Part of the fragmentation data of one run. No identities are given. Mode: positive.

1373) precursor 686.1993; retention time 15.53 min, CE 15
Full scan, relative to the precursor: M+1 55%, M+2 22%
147.0648	33
207.0307	38
221.0826	47
222.0839	29
281.0476	46
341.0168	100
342.0181	86
343.0146	99
344.0176	25
355.0669	37
357.0692	26
430.0825	30
430.0932	24
431.0865	54

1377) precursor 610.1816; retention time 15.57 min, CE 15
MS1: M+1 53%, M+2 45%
147.0654	28
149.0451	19
221.0839	52
223.0795	15
266.9994	79
268.9967	20
281.0503	63
282.0503	21
326.9661	18
355.0692	100
356.0688	48
357.0635	16
357.0748	15
400.9856	16

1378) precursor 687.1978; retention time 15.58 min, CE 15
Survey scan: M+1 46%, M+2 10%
205.2593	31
209.0279	32
221.0821	47
268.9937	31
281.0520	32
283.0510	33
341.0133	52
341.0228	35
342.0172	86
343.0145	100
357.0717	35
431.0808	48
432.0820	33
433.0820	30

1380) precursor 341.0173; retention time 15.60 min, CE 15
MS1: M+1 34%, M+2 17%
121.8552	12
163.0825	5
240.2335	14
243.7726	19
296.9186	9
324.9827	5
324.9886	13
326.9644	100
327.8947	7
327.9612	7
327.9722	11

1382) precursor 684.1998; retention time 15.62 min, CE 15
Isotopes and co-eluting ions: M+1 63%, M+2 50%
147.0658	23
207.0318	39
221.0849	44
266.9985	26
281.0509	19
324.9859	18
341.0167	100
342.0153	28
343.0142	20
355.0691	36
429.0881	57
430.0870	17
431.0829	24
684.2018	14

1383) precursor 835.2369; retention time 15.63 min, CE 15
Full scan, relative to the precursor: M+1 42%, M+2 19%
221.0829	63
223.0805	30
267.0008	39
268.9963	26
281.0503	85
282.0518	36
283.0450	23
283.0519	36
341.0172	30
355.0689	100
356.0695	58
357.0609	29
357.0685	74
358.0667	34

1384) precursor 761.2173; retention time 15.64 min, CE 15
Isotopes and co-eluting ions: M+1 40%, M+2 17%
147.0652	36
207.0332	51
221.0863	47
222.0863	23
281.0501	96
282.0519	69
283.0488	100
284.0487	43
341.0158	47
343.0126	56
344.0134	22
430.0895	25
431.0854	27
505.1002	21

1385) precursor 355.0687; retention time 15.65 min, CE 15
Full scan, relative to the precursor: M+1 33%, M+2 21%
131.0362	9
206.9976	11
223.9336	9
250.9683	63
251.9619	19
267.0011	100
267.9960	29
296.9153	12
314.9236	10
324.9795	11
324.9906	52
326.9665	89
341.0133	9
341.0217	11

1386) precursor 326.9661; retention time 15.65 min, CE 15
112.0644	48
136.0772	45
153.0682	51
178.1285	59
182.0961	45
189.0867	75
192.0956	55
224.9352	63
244.7933	61
252.9481	100
252.9666	54
269.0864	56
311.9496	52
312.9338	54

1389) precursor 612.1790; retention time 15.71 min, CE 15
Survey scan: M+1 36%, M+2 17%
127.1012	39
221.0847	38
222.0879	36
268.9966	33
281.0489	25
345.3000	58
355.0694	39
356.0736	41
357.0662	38
358.0663	27
382.8080	100
402.9789	33
419.1298	54
456.8727	35

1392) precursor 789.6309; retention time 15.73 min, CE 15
128.1426	38
175.2169	26
227.1935	27
236.1422	37
255.2066	24
331.2759	41
456.8557	46
493.4174	51
521.4553	100
535.4681	29
651.5150	33
696.0690	30
773.7108	28
789.6384	90

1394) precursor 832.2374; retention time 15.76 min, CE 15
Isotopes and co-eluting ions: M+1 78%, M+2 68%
147.0652	16
207.0323	15
221.0841	47
266.9996	32
281.0501	77
282.0523	17
283.0502	9
326.9659	14
341.0171	29
355.0689	100
356.0710	23
357.0662	13
400.9847	11
832.2400	16

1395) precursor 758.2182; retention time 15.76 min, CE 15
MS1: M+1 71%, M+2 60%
147.0659	29
207.0342	18
221.0847	28
266.9987	12
281.0508	100
282.0511	28
283.0486	13
326.9644	17
341.0160	51
342.0184	14
355.0691	17
415.0370	18
429.0871	20
503.1033	11

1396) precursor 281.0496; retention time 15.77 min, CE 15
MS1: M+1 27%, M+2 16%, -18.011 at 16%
176.0424	100
178.9637	26
179.0017	27
207.0330	22
222.9353	60
248.9854	54
248.9917	28
249.9852	19
250.9693	79
265.0210	65
266.9980	49
267.0059	40
267.0171	22
281.0522	44

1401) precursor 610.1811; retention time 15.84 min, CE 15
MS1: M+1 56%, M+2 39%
147.0646	21
207.0309	10
221.0842	50
265.0182	15
266.9990	68
267.9989	18
268.9968	10
281.0512	60
326.9640	17
355.0691	100
356.0700	43
357.0662	34
400.9808	17
400.9881	14

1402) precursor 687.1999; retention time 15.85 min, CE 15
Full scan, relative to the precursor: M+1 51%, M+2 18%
147.0658	32
221.0826	49
225.0441	19
283.0477	46
326.9818	25
341.0179	98
342.0175	64
343.0146	100
344.0184	31
355.0711	34
356.0726	18
357.0645	44
402.9808	20
431.0829	58

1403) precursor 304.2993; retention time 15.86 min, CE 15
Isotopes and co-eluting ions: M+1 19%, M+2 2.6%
178.9649	52
191.0954	23
212.2332	43
212.2398	31
213.2446	18
230.1201	20
248.9845	44
248.9912	36
250.9620	42
262.1768	23
265.0126	18
266.9971	44
268.9746	47
304.2985	100

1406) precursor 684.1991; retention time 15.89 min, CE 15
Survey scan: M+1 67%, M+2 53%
147.0673	12
207.0324	34
221.0844	49
266.9991	37
281.0496	24
324.9873	17
341.0166	100
342.0182	35
343.0141	18
355.0698	35
400.9842	20
429.0871	53
430.0864	24
431.0855	15

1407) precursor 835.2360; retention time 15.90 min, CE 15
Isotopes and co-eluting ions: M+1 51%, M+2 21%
147.0644	30
221.0843	52
222.0885	25
266.9985	27
281.0494	88
282.0511	57
283.0484	36
341.0177	35
355.0679	100
356.0715	56
357.0677	79
549.4824	24
563.5012	58
577.5128	40

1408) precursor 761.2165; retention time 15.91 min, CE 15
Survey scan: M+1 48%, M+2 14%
140.1279	15
147.0661	18
207.0320	23
221.0830	17
281.0498	100
282.0502	49
283.0464	66
284.0490	19
328.9633	15
341.0166	26
342.0190	18
343.0131	34
357.0660	21
431.3034	20

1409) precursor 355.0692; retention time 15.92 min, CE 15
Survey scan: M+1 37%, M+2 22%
250.9638	36
250.9709	27
251.9631	11
251.9692	14
252.9639	18
267.0004	100
268.0003	35
268.9969	9
324.9862	32
325.9822	16
326.9596	10
326.9664	21
326.9990	13
341.0168	25

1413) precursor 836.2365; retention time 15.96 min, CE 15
269.0002	38
281.0511	70
281.3058	37
282.0521	33
284.0465	29
355.0671	41
356.0690	43
357.0674	85
358.0695	29
537.4866	46
551.5049	47
563.5054	34
565.5146	100
577.5128	26

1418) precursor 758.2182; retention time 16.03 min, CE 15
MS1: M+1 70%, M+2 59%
147.0656	22
207.0325	21
221.0835	25
281.0508	100
282.0511	23
283.0485	12
326.9648	18
341.0171	50
342.0155	13
355.0683	18
415.0345	15
429.0868	15
503.1039	15
758.2153	11

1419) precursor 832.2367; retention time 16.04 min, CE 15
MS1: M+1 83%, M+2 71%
147.0649	18
207.0326	20
221.0836	46
222.0852	11
266.9984	33
281.0504	70
282.0503	19
326.9639	11
341.0151	29
355.0688	100
356.0681	38
357.0661	17
415.0339	10
832.2338	13

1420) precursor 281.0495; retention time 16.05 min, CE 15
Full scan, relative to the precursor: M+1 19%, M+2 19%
178.9660	51
191.0030	25
192.0077	19
192.9795	36
202.0509	19
222.9340	50
248.9850	44
248.9909	59
249.9865	24
250.9680	100
251.9660	39
265.0190	67
266.0234	19
266.9977	72

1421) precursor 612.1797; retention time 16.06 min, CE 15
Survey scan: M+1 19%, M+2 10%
147.0661	34
203.9813	45
221.0845	71
266.9961	71
267.9970	61
268.9974	61
281.0514	60
283.0478	40
355.0727	31
356.0695	89
357.0605	33
357.0710	100
401.9826	34
402.9782	32

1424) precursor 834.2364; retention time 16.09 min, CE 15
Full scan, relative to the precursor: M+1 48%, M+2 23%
147.0655	21
221.0841	59
222.0861	27
266.9986	45
281.0496	74
282.0521	39
283.0478	30
341.0177	26
342.0175	28
355.0673	100
356.0686	67
357.0647	48
358.0657	21
834.2391	29

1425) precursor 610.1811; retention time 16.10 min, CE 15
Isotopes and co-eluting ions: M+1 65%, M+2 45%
147.0655	28
149.0441	14
221.0842	49
222.0860	11
266.9994	69
267.9992	21
268.9952	13
281.0501	50
282.0512	15
283.0477	16
355.0699	100
356.0703	28
357.0663	35
400.9833	30

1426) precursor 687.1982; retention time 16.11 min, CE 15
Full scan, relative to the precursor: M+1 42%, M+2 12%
147.0650	30
208.0318	31
209.0282	25
221.0873	28
268.0001	26
268.9940	32
341.0157	70
342.0166	25
343.0146	100
344.0140	25
355.0690	25
357.0662	49
431.0831	35
432.0834	24

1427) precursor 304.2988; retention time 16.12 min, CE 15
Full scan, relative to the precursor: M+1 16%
114.9369	95
178.9626	21
178.9978	20
205.0133	22
212.2363	100
242.1185	57
248.9906	36
250.9615	21
250.9689	92
262.1662	21
262.1807	65
266.9984	53
272.1639	21
304.2976	62

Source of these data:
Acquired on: Waters SYNAPT G2-S
